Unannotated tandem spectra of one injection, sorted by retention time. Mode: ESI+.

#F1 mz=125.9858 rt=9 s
40.969 → 1000;
84.960 → 403;
58.931 → 202;
69.943 → 200;
52.947 → 165;
51.940 → 24

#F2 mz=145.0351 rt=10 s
62.982 → 1000;
104.008 → 391;
59.940 → 139;
55.934 → 54;
96.961 → 37;
103.956 → 30;
100.949 → 29;
63.079 → 17

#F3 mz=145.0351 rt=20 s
104.008 → 1000;
62.982 → 190;
96.961 → 112;
100.967 → 72;
103.955 → 51;
85.963 → 33;
56.963 → 32;
55.934 → 24;
99.042 → 15;
104.116 → 14

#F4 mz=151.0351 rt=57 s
110.009 → 1000;
66.019 → 546;
68.982 → 255;
109.961 → 19;
111.009 → 16;
82.943 → 15;
122.948 → 12;
110.031 → 12

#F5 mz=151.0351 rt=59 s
110.009 → 1000;
66.019 → 472;
68.982 → 295

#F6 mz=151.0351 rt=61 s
110.009 → 1000;
68.981 → 437;
66.019 → 317;
82.946 → 66;
68.935 → 17

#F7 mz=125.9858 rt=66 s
84.960 → 1000;
40.970 → 722;
113.963 → 121;
85.125 → 42

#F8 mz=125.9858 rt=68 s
84.959 → 1000;
40.968 → 818;
56.048 → 198;
41.229 → 55

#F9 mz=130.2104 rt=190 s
57.070 → 1000;
71.086 → 590;
43.054 → 484;
41.038 → 71

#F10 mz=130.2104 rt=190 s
41.038 → 1000;
43.054 → 543;
55.054 → 28;
57.070 → 19

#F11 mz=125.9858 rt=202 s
40.970 → 1000;
58.933 → 210;
84.937 → 200;
57.033 → 126

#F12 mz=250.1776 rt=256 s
250.177 → 1000;
163.146 → 401;
82.026 → 374;
147.878 → 40;
188.914 → 32

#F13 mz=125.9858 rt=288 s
84.960 → 1000;
40.970 → 798;
84.937 → 239;
69.980 → 127

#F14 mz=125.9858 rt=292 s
84.960 → 1000;
40.970 → 502;
79.181 → 114;
57.934 → 39;
70.737 → 26;
86.205 → 23

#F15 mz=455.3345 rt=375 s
455.335 → 1000;
156.078 → 176;
81.034 → 149;
57.069 → 133;
106.065 → 74;
58.074 → 68

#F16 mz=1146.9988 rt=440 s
1146.998 → 1000;
466.534 → 308;
467.539 → 24;
1142.967 → 7

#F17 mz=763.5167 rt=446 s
101.071 → 1000;
59.060 → 249;
60.044 → 100

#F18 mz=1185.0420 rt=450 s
1185.043 → 1000;
522.597 → 312;
523.604 → 35;
1177.437 → 5;
1177.509 → 5

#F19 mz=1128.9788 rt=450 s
1128.980 → 1000;
466.533 → 365;
467.536 → 23;
663.445 → 8;
607.387 → 7

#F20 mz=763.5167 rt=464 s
101.071 → 1000;
59.060 → 296;
60.044 → 124;
102.074 → 13

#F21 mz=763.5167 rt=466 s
101.071 → 1000;
59.060 → 226;
60.044 → 118

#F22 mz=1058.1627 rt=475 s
522.597 → 1000;
1058.163 → 163;
523.598 → 105;
536.578 → 24;
524.603 → 10

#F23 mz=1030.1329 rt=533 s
494.565 → 1000;
1030.134 → 507;
522.596 → 212;
495.567 → 52;
783.522 → 14

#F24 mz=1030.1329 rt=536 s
494.566 → 1000;
1030.135 → 559;
495.569 → 104;
522.596 → 72;
536.576 → 31

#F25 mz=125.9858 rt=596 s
84.960 → 1000;
40.970 → 294;
84.936 → 244;
58.933 → 39;
67.945 → 31;
42.983 → 21;
69.934 → 13;
71.931 → 11

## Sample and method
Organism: Phaeobacter piscinae
Instrument: 6540 Q-TOF LC/MS
Study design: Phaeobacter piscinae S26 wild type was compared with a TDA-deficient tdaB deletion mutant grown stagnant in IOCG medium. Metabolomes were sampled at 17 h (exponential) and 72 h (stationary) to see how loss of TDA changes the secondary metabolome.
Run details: genome: PRJNA266107; strain: S26; time: 72 h; genotype: tdaB deletion mutant
Project: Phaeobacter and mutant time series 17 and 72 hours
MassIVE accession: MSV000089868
